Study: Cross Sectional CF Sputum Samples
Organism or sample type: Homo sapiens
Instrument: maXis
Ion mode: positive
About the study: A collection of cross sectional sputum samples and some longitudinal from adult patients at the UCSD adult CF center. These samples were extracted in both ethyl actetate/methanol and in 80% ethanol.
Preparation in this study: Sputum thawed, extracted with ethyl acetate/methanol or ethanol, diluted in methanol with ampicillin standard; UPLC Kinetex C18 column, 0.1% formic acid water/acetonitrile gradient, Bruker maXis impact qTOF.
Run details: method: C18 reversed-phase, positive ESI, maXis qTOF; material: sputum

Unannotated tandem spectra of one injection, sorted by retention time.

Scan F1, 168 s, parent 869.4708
102.061:13 / 150.069:15 / 230.135:21 /
244.130:22 / 245.179:17 / 269.167:13 /
306.743:14 / 341.152:13 / 346.196:16 /
358.203:13 / 360.137:17 / 369.164:13 /
372.168:13 / 379.216:17 / 381.154:13 /
413.174:20 / 422.238:15 / 451.439:16 /
477.180:13 / 498.323:13 / 513.286:15 /
551.319:17 / 568.346:14 / 597.337:14 /
613.354:13 / 626.305:18 / 627.324:21 /
628.333:20 / 639.357:14 / 662.347:14 /
666.344:16 / 701.395:13 / 748.817:13 /
866.281:14 / 867.382:17 / 869.468:100

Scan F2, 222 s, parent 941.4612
173.127:7 / 183.149:16 / 201.120:6 /
211.144:27 / 227.106:7 / 293.109:9 /
298.176:10 / 374.206:20 / 375.217:6 /
411.262:10 / 412.276:6 / 415.222:9 /
417.195:14 / 475.248:8 / 503.249:29 /
503.315:8 / 504.256:10 / 530.277:5 /
531.210:22 / 532.204:7 / 556.301:8 /
557.309:8 / 560.275:10 / 574.321:12 /
575.326:12 / 685.346:7 / 703.364:14 /
704.357:11 / 723.345:8 / 741.344:100 /
742.345:36 / 742.414:11 / 743.347:12 /
760.401:6 / 939.461:6 / 941.456:40

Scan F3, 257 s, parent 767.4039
84.081:17 / 110.069:19 / 120.083:37 /
132.102:17 / 136.073:25 / 166.059:19 /
186.121:17 / 190.087:17 / 199.069:17 /
201.090:18 / 211.144:16 / 226.112:29 /
229.121:28 / 232.097:16 / 242.830:16 /
245.125:24 / 284.791:16 / 326.680:17 /
329.170:16 / 332.163:25 / 348.682:17 /
371.189:16 / 375.204:18 / 383.249:16 /
390.236:20 / 399.230:17 / 403.230:16 /
424.250:18 / 428.238:16 / 428.326:17 /
518.760:17 / 519.729:17 / 538.284:16 /
586.215:17 / 732.362:20 / 767.409:100

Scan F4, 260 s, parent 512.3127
86.097:28 / 104.054:23 / 110.074:17 /
127.060:16 / 155.081:23 / 159.059:15 /
159.091:28 / 173.126:21 / 185.103:15 /
187.142:16 / 199.195:19 / 201.119:23 /
203.136:29 / 210.091:19 / 228.131:16 /
229.152:26 / 242.149:21 / 256.149:26 /
261.101:16 / 265.076:17 / 270.148:24 /
277.121:16 / 284.122:22 / 285.126:21 /
295.178:28 / 323.210:16 / 361.179:16 /
364.174:16 / 373.195:21 / 397.292:21 /
408.271:15 / 425.286:30 / 486.258:26 /
509.239:100 / 510.239:40 / 510.375:22

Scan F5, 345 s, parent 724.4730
98.916:5 / 109.101:9 / 156.080:6 /
187.065:5 / 187.147:6 / 209.092:6 /
223.112:8 / 253.227:5 / 271.163:6 /
288.095:5 / 288.291:7 / 310.168:5 /
310.707:6 / 333.178:5 / 335.275:5 /
367.821:8 / 384.222:5 / 388.062:6 /
396.670:5 / 399.764:6 / 400.957:8 /
402.160:5 / 409.042:6 / 412.241:6 /
419.247:5 / 437.195:100 / 438.199:26 /
439.199:11 / 452.275:5 / 475.883:7 /
519.240:6 / 531.198:6 / 541.826:5 /
556.186:6 / 610.881:6 / 722.078:7

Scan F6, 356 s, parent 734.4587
86.098:4 / 135.001:4 / 136.075:4 /
184.068:5 / 192.998:4 / 209.107:4 /
215.012:4 / 228.134:4 / 285.241:4 /
301.674:4 / 306.955:5 / 327.013:4 /
344.205:4 / 364.238:4 / 370.204:5 /
373.992:4 / 376.252:4 / 384.791:4 /
404.352:5 / 418.871:4 / 437.194:100 /
438.197:28 / 439.200:10 / 440.208:8 /
455.201:4 / 490.288:4 / 490.376:4 /
539.824:4 / 547.458:4 / 560.230:4 /
593.331:4 / 602.176:4 / 618.155:4 /
624.011:4 / 636.186:4 / 688.994:4

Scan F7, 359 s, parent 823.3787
86.099:5 / 106.111:7 / 120.076:6 /
169.075:6 / 176.066:6 / 184.076:6 /
200.094:6 / 227.112:7 / 248.153:7 /
287.154:5 / 340.105:6 / 355.156:8 /
366.180:6 / 370.988:5 / 397.221:6 /
409.176:7 / 409.216:5 / 429.067:8 /
431.205:13 / 437.195:100 / 437.249:12 /
438.196:30 / 439.211:8 / 444.128:5 /
448.226:6 / 454.269:8 / 455.213:7 /
490.272:10 / 564.600:5 / 593.288:5 /
627.074:5 / 645.315:7 / 654.340:7 /
688.395:7 / 707.997:6 / 744.450:7

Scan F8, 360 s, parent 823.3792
146.978:10 / 150.974:9 / 171.074:7 /
177.043:7 / 184.069:10 / 185.159:7 /
187.144:8 / 204.985:7 / 207.094:8 /
267.110:7 / 312.219:7 / 329.167:8 /
329.315:8 / 342.202:8 / 345.176:10 /
393.292:8 / 394.954:7 / 405.240:8 /
407.235:10 / 407.336:7 / 411.176:10 /
414.189:7 / 417.209:7 / 427.138:7 /
431.213:10 / 432.227:8 / 433.025:8 /
437.194:100 / 438.201:29 / 469.314:7 /
490.291:21 / 491.310:13 / 514.066:8 /
623.132:7 / 658.986:8 / 741.491:7

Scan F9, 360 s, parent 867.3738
104.107:13 / 120.076:7 / 151.037:5 /
187.145:6 / 216.092:7 / 226.896:6 /
246.091:5 / 286.242:5 / 287.148:5 /
309.255:7 / 345.165:7 / 381.449:6 /
416.239:7 / 419.241:5 / 423.702:5 /
429.199:6 / 431.215:10 / 432.213:7 /
436.947:5 / 437.190:37 / 438.197:16 /
451.828:6 / 453.166:100 / 454.169:13 /
454.262:6 / 455.171:16 / 456.657:6 /
485.301:5 / 490.289:25 / 491.288:8 /
550.290:6 / 572.307:5 / 636.307:5 /
667.304:5 / 738.431:5 / 865.229:6

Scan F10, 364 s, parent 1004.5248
101.075:10 / 109.885:11 / 132.102:10 /
136.075:31 / 151.130:14 / 215.133:9 /
217.116:9 / 249.125:10 / 266.097:12 /
267.124:12 / 283.126:100 / 284.126:20 /
288.142:10 / 295.107:30 / 344.197:11 /
369.263:9 / 394.183:9 / 396.149:15 /
414.168:86 / 415.171:15 / 437.195:16 /
438.200:9 / 490.285:16 / 490.574:9 /
513.230:13 / 514.235:12 / 514.314:10 /
577.110:9 / 577.282:11 / 582.217:9 /
627.546:9 / 659.985:9 / 701.302:13 /
732.344:11 / 755.162:9 / 965.499:9

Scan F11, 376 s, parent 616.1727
54.979:10 / 95.102:14 / 104.101:12 /
116.093:11 / 121.102:23 / 127.042:9 /
136.121:10 / 143.007:11 / 146.987:11 /
155.014:10 / 183.036:9 / 183.152:9 /
190.090:9 / 266.152:10 / 283.019:11 /
316.130:10 / 320.955:13 / 327.207:9 /
337.272:100 / 338.280:9 / 349.191:11 /
417.217:10 / 437.195:19 / 438.190:9 /
440.078:10 / 473.189:10 / 491.213:9 /
498.139:10 / 516.302:11 / 540.309:11 /
542.210:9 / 555.187:10 / 557.165:17 /
557.230:10 / 614.183:11 / 616.177:79

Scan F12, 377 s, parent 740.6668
75.023:15 / 143.120:33 / 147.075:12 /
164.148:13 / 171.110:13 / 172.113:14 /
184.111:15 / 187.084:12 / 201.084:12 /
210.048:13 / 212.104:13 / 215.140:13 /
216.121:14 / 259.113:14 / 261.126:19 /
307.174:14 / 323.192:12 / 325.181:12 /
326.212:14 / 334.151:16 / 341.147:16 /
342.149:12 / 358.170:20 / 391.083:13 /
437.194:100 / 437.242:12 / 438.194:71 /
439.199:39 / 448.188:12 / 488.673:14 /
518.293:15 / 584.334:12 / 593.137:14 /
595.249:13 / 641.255:14 / 693.096:13

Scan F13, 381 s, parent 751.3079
105.069:9 / 117.923:9 / 136.089:8 /
146.986:16 / 179.070:12 / 184.071:14 /
236.243:8 / 243.109:8 / 260.193:8 /
295.891:8 / 306.151:8 / 337.105:88 /
337.273:13 / 337.321:7 / 338.110:15 /
338.161:7 / 338.303:14 / 362.245:7 /
379.235:9 / 389.293:8 / 399.226:7 /
436.125:8 / 436.656:8 / 437.192:100 /
438.196:35 / 439.205:8 / 467.344:8 /
482.148:8 / 483.243:9 / 542.324:11 /
547.235:10 / 568.262:9 / 581.714:11 /
586.273:9 / 609.192:7 / 654.403:9

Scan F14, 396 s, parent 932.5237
146.979:4 / 184.070:7 / 314.274:3 /
424.819:3 / 459.248:14 / 460.256:4 /
460.315:3 / 496.334:5 / 499.789:4 /
517.528:3 / 518.319:100 / 519.327:18 /
520.325:5 / 659.276:3 / 727.467:3

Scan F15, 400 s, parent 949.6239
104.109:7 / 125.001:3 / 126.903:3 /
183.825:3 / 184.073:91 / 184.114:3 /
185.075:3 / 331.098:3 / 332.804:4 /
339.287:7 / 472.553:3 / 478.326:4 /
496.159:4 / 496.338:100 / 497.341:34 /
498.342:12 / 499.290:3 / 499.349:7 /
864.092:3

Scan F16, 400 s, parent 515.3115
83.083:3 / 86.094:7 / 104.109:7 /
116.069:3 / 126.058:3 / 127.150:4 /
146.981:42 / 149.879:3 / 163.149:4 /
165.166:3 / 181.027:3 / 184.072:4 /
194.996:4 / 203.043:3 / 206.059:4 /
219.180:3 / 257.250:4 / 275.260:3 /
276.925:4 / 313.168:5 / 313.275:50 /
314.272:11 / 325.283:4 / 325.325:3 /
335.248:3 / 359.171:3 / 372.191:4 /
438.198:3 / 440.344:5 / 448.136:4 /
459.192:3 / 459.246:100 / 460.254:8 /
460.323:4 / 476.212:4 / 508.209:3

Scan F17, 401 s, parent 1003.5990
184.071:4 / 339.290:100 / 340.291:24 /
462.297:4 / 477.281:4 / 480.307:40 /
481.310:15 / 496.338:10 / 497.342:3 /
518.325:5 / 524.300:4 / 546.277:5

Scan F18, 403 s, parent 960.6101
216.061:4 / 339.289:100 / 340.293:24 /
341.292:4 / 480.307:50 / 481.311:17 /
482.315:4 / 496.338:4

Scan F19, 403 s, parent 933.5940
184.078:7 / 217.916:10 / 227.180:7 /
251.124:8 / 279.173:8 / 283.273:9 /
308.346:12 / 313.274:17 / 314.270:8 /
339.119:7 / 339.289:100 / 340.358:9 /
341.296:11 / 342.242:7 / 342.297:8 /
360.129:9 / 394.246:7 / 413.950:8 /
419.249:18 / 437.254:10 / 454.293:37 /
455.293:24 / 471.271:7 / 479.933:10 /
480.157:10 / 480.311:32 / 481.309:14 /
482.305:10 / 496.327:15 / 518.318:41 /
519.326:19 / 534.286:7 / 543.339:7 /
604.549:7 / 770.651:9 / 860.620:8

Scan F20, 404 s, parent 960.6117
339.289:100 / 340.292:25 / 341.292:5 /
480.308:45 / 481.310:13 / 482.309:5

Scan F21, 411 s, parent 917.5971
104.109:5 / 155.011:4 / 284.293:3 /
339.288:44 / 340.292:14 / 341.293:6 /
345.770:4 / 419.252:5 / 438.295:43 /
438.354:5 / 439.298:21 / 440.306:7 /
462.295:19 / 463.291:7 / 480.307:100 /
480.384:6 / 481.312:18 / 482.358:17 /
483.367:5 / 485.255:6 / 523.365:3 /
544.331:8 / 545.325:4 / 545.360:5

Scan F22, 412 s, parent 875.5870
104.109:3 / 110.955:5 / 146.980:4 /
155.010:7 / 155.085:5 / 168.061:4 /
184.074:7 / 198.053:8 / 220.102:4 /
221.230:5 / 266.282:7 / 284.292:10 /
311.250:4 / 313.158:4 / 383.412:4 /
395.256:6 / 397.274:3 / 420.289:9 /
420.341:3 / 438.296:100 / 438.356:9 /
439.300:21 / 439.355:3 / 440.303:6 /
462.306:4 / 466.746:3 / 477.224:4 /
487.266:3 / 501.256:4 / 503.288:4 /
505.355:4 / 522.138:4 / 544.341:8 /
546.342:4 / 574.997:4 / 582.337:4

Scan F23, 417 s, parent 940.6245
104.107:9 / 146.981:4 / 329.055:3 /
345.135:3 / 351.204:6 / 384.344:4 /
402.727:3 / 434.827:3 / 460.278:4 /
468.243:4 / 473.250:4 / 480.341:4 /
483.380:4 / 484.246:4 / 485.262:12 /
486.277:7 / 498.302:4 / 504.340:5 /
507.328:4 / 511.469:4 / 512.418:4 /
522.359:4 / 524.253:3 / 540.227:4 /
544.338:100 / 545.337:38 / 546.336:15 /
547.203:4 / 547.355:4 / 570.358:6 /
594.344:3 / 615.253:3 / 696.299:4 /
727.206:4 / 796.034:5 / 870.477:4

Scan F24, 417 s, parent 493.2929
51.058:12 / 80.972:11 / 95.083:13 /
98.983:38 / 104.106:14 / 124.999:13 /
125.130:9 / 135.122:13 / 136.997:14 /
141.837:16 / 145.106:11 / 155.009:39 /
164.072:14 / 167.045:12 / 184.072:100 /
195.006:9 / 243.286:14 / 257.063:12 /
265.251:24 / 293.015:10 / 295.064:15 /
301.122:10 / 331.744:12 / 339.292:16 /
354.299:15 / 356.184:9 / 374.247:10 /
380.348:10 / 452.365:10 / 453.207:9 /
475.285:10 / 478.324:13 / 479.342:9 /
489.105:10 / 491.205:10 / 491.293:20

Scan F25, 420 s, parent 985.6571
54.996:6 / 97.080:6 / 104.108:16 /
105.108:8 / 184.076:17 / 185.135:8 /
202.137:7 / 292.294:6 / 294.217:15 /
339.284:12 / 450.206:8 / 464.316:19 /
474.236:7 / 480.330:11 / 483.353:6 /
485.251:6 / 486.293:7 / 495.513:8 /
496.337:8 / 502.735:6 / 504.338:8 /
505.359:9 / 508.371:8 / 509.368:8 /
522.261:6 / 522.353:100 / 522.461:6 /
523.359:28 / 544.339:17 / 545.331:8 /
546.339:6 / 548.365:7 / 548.381:12 /
555.885:8 / 556.270:11 / 656.258:6

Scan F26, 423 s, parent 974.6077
104.108:22 / 124.018:8 / 128.102:7 /
136.075:10 / 140.065:7 / 142.023:7 /
173.025:7 / 182.926:7 / 184.071:10 /
195.003:8 / 264.272:6 / 292.295:9 /
316.130:7 / 385.288:7 / 390.270:6 /
421.262:7 / 437.151:7 / 446.298:16 /
447.320:12 / 464.312:100 / 465.319:29 /
466.332:18 / 467.315:13 / 486.283:8 /
508.008:7 / 508.270:9 / 508.378:67 /
509.285:15 / 509.377:50 / 510.354:20 /
511.362:8 / 530.359:18 / 530.404:7 /
530.447:11 / 645.289:7 / 739.046:7

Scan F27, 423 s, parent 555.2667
89.058:9 / 124.941:12 / 142.088:9 /
184.070:11 / 189.165:11 / 193.023:11 /
198.973:100 / 199.004:9 / 199.975:11 /
204.019:11 / 216.983:23 / 219.171:10 /
221.139:12 / 242.281:17 / 273.144:11 /
298.299:11 / 309.199:10 / 344.223:19 /
351.140:10 / 352.236:9 / 375.277:9 /
393.292:9 / 408.227:10 / 417.285:12 /
431.207:8 / 438.224:9 / 442.315:9 /
463.219:34 / 464.225:10 / 467.228:11 /
475.204:10 / 480.164:9 / 481.245:13 /
498.285:12 / 512.440:11 / 555.262:42

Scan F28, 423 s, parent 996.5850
337.102:12 / 339.288:9 / 379.278:12 /
468.978:13 / 476.273:15 / 480.316:12 /
482.364:11 / 486.293:66 / 487.297:20 /
488.325:28 / 488.415:9 / 493.296:10 /
494.324:11 / 510.278:9 / 510.365:11 /
511.352:10 / 520.477:13 / 522.347:10 /
527.827:14 / 528.357:10 / 529.345:12 /
530.295:15 / 530.356:86 / 531.360:28 /
532.352:11 / 533.286:100 / 534.287:24 /
569.286:12 / 576.270:10 / 604.310:11 /
662.240:9 / 750.444:10 / 877.675:13 /
906.058:9 / 917.276:11 / 993.609:10

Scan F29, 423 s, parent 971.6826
80.949:9 / 88.974:13 / 104.110:11 /
125.134:12 / 125.876:11 / 126.137:10 /
211.040:9 / 239.985:11 / 256.168:10 /
292.297:11 / 310.203:11 / 326.008:10 /
339.280:15 / 353.304:9 / 367.291:9 /
368.336:9 / 390.277:10 / 398.176:11 /
443.278:9 / 464.313:87 / 465.314:24 /
466.319:18 / 471.285:13 / 485.252:10 /
506.320:11 / 507.323:13 / 508.289:28 /
508.373:100 / 509.322:10 / 509.372:25 /
510.360:21 / 522.349:10 / 530.361:17 /
570.351:9 / 619.168:11 / 682.435:9

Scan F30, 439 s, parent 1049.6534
59.066:11 / 104.107:13 / 146.982:21 /
167.976:15 / 169.823:12 / 184.071:27 /
359.941:15 / 369.282:12 / 408.178:11 /
411.289:11 / 460.198:11 / 487.285:10 /
488.265:24 / 504.303:19 / 521.516:13 /
524.370:20 / 524.473:12 / 525.369:14 /
526.302:20 / 527.315:10 / 538.385:11 /
544.327:14 / 546.240:10 / 546.353:100 /
547.361:36 / 547.453:12 / 550.168:13 /
554.326:11 / 570.273:22 / 571.286:21 /
572.216:12 / 596.288:10 / 664.800:13 /
1029.585:11 / 1047.728:12 / 1049.644:21

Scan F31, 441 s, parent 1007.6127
104.105:11 / 104.120:7 / 148.004:7 /
168.007:8 / 184.072:23 / 235.108:8 /
245.150:8 / 313.855:8 / 389.297:8 /
443.253:9 / 461.271:7 / 472.178:10 /
479.298:9 / 482.324:54 / 483.325:14 /
484.309:8 / 486.343:9 / 504.104:9 /
504.304:41 / 505.289:13 / 505.323:13 /
506.307:8 / 513.188:8 / 514.697:8 /
521.353:7 / 524.366:100 / 525.378:38 /
526.286:80 / 526.379:21 / 527.293:13 /
528.292:14 / 546.350:22 / 589.628:8 /
596.381:10 / 680.365:8 / 859.140:8

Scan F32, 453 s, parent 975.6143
86.099:6 / 123.116:6 / 142.947:7 /
264.263:6 / 312.332:7 / 322.939:5 /
367.324:8 / 440.173:6 / 447.288:6 /
449.234:7 / 466.329:22 / 467.321:9 /
468.333:9 / 487.282:6 / 488.303:12 /
505.185:6 / 508.335:15 / 508.379:10 /
509.311:7 / 509.355:5 / 510.291:100 /
510.383:9 / 511.296:22 / 511.399:9 /
513.296:6 / 529.189:7 / 531.345:5 /
572.369:6 / 573.367:11 / 630.298:5 /
634.417:6 / 643.427:6 / 671.486:7 /
782.546:6 / 839.386:6 / 919.535:6

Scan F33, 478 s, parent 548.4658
79.950:8 / 81.072:9 / 88.074:8 /
99.047:7 / 113.154:7 / 120.091:7 /
130.065:7 / 134.018:8 / 134.990:7 /
167.044:10 / 175.115:8 / 184.071:18 /
188.119:9 / 192.102:9 / 197.080:9 /
208.002:8 / 219.173:100 / 221.195:7 /
259.166:9 / 260.164:8 / 270.280:97 /
270.315:8 / 271.283:25 / 304.796:6 /
305.206:7 / 311.069:7 / 333.676:9 /
349.213:9 / 366.260:7 / 402.270:9 /
447.334:7 / 448.328:7 / 462.860:7 /
493.406:7 / 543.568:7 / 548.467:90

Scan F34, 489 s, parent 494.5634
56.918:12 / 98.094:12 / 142.090:14 /
155.006:14 / 168.035:11 / 183.796:9 /
184.074:19 / 184.098:11 / 218.995:12 /
247.174:8 / 252.800:6 / 268.180:8 /
270.319:7 / 285.157:7 / 302.002:10 /
302.223:7 / 303.181:11 / 310.273:7 /
322.339:10 / 328.154:7 / 329.095:8 /
331.656:9 / 341.356:11 / 365.271:7 /
367.127:12 / 367.242:6 / 377.831:15 /
379.344:8 / 410.250:8 / 423.211:11 /
427.294:12 / 450.367:14 / 460.165:10 /
462.030:11 / 491.433:13 / 494.565:100

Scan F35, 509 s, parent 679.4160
69.940:4 / 104.106:4 / 137.102:4 /
147.000:4 / 149.058:5 / 150.137:4 /
182.830:4 / 184.073:54 / 184.114:4 /
185.077:6 / 220.188:4 / 267.122:5 /
273.148:4 / 277.132:4 / 323.121:4 /
323.143:5 / 324.141:6 / 325.210:17 /
326.217:5 / 380.250:4 / 380.270:4 /
429.290:4 / 433.199:5 / 436.209:4 /
450.304:4 / 472.247:7 / 495.408:6 /
497.343:4 / 529.300:4 / 552.349:4 /
558.453:4 / 602.255:4 / 670.874:4 /
677.010:4 / 677.395:4 / 679.419:100

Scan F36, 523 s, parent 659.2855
86.095:9 / 90.978:8 / 91.054:11 /
104.110:11 / 117.091:10 / 135.001:9 /
140.067:9 / 158.834:11 / 163.007:7 /
184.071:19 / 191.109:11 / 206.054:8 /
211.908:8 / 226.097:7 / 243.205:8 /
256.104:7 / 275.116:13 / 277.147:7 /
285.936:10 / 286.310:8 / 295.078:8 /
313.218:10 / 323.186:7 / 331.110:14 /
337.033:7 / 351.226:100 / 352.228:35 /
375.224:10 / 392.906:8 / 394.283:8 /
419.229:7 / 444.296:7 / 497.379:9 /
522.612:10 / 533.516:9 / 659.293:31

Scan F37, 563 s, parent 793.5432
86.099:8 / 98.986:8 / 184.073:100 /
185.078:7 / 195.011:10 / 227.205:7 /
243.180:8 / 307.711:10 / 339.284:8 /
344.338:8 / 359.063:7 / 387.299:8 /
395.270:7 / 414.849:10 / 482.279:9 /
603.532:14 / 604.546:16 / 605.549:28 /
607.556:11 / 611.545:7 / 649.492:7 /
654.548:9 / 666.496:8 / 682.217:7 /
694.568:8 / 725.557:83 / 726.562:44 /
726.851:7 / 727.571:8 / 728.578:7 /
735.523:16 / 736.526:12 / 753.471:8 /
783.530:8 / 789.322:7 / 791.557:9

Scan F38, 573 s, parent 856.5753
86.095:11 / 99.128:8 / 124.996:8 /
146.985:9 / 151.135:8 / 164.004:7 /
169.099:8 / 184.072:42 / 185.075:8 /
262.284:8 / 279.073:7 / 305.965:7 /
337.161:7 / 351.256:9 / 356.165:7 /
360.164:9 / 410.331:8 / 417.428:8 /
459.334:7 / 528.271:9 / 546.496:7 /
549.796:9 / 624.503:7 / 667.492:7 /
725.558:8 / 726.569:11 / 726.643:7 /
794.598:11 / 797.526:7 / 830.792:7 /
850.684:9 / 852.689:11 / 853.694:11 /
854.699:11 / 855.067:9 / 856.572:100

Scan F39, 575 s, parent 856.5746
86.102:15 / 97.100:11 / 146.973:14 /
183.101:10 / 184.073:73 / 184.106:11 /
185.075:12 / 207.993:14 / 217.104:14 /
246.091:11 / 267.191:12 / 285.224:12 /
357.231:11 / 427.314:12 / 545.499:10 /
547.430:10 / 603.533:15 / 652.510:10 /
666.452:10 / 671.707:13 / 725.561:11 /
726.538:10 / 727.560:10 / 729.458:12 /
735.365:11 / 769.603:11 / 790.524:10 /
793.534:11 / 793.886:10 / 794.596:12 /
794.788:13 / 796.631:16 / 798.508:12 /
852.682:10 / 854.491:11 / 856.573:100

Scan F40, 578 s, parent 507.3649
99.116:21 / 133.086:16 / 159.837:13 /
177.165:19 / 179.200:26 / 181.159:13 /
184.065:21 / 184.894:12 / 185.888:12 /
193.156:15 / 195.123:14 / 244.273:12 /
245.221:15 / 251.128:35 / 254.285:17 /
256.302:16 / 257.245:20 / 257.311:16 /
263.238:13 / 329.185:15 / 361.149:18 /
372.154:12 / 417.306:22 / 437.226:12 /
437.309:17 / 448.184:12 / 454.447:13 /
468.217:12 / 488.358:13 / 492.562:12 /
503.065:12 / 504.261:13 / 504.506:12 /
505.250:15 / 505.322:17 / 507.362:100
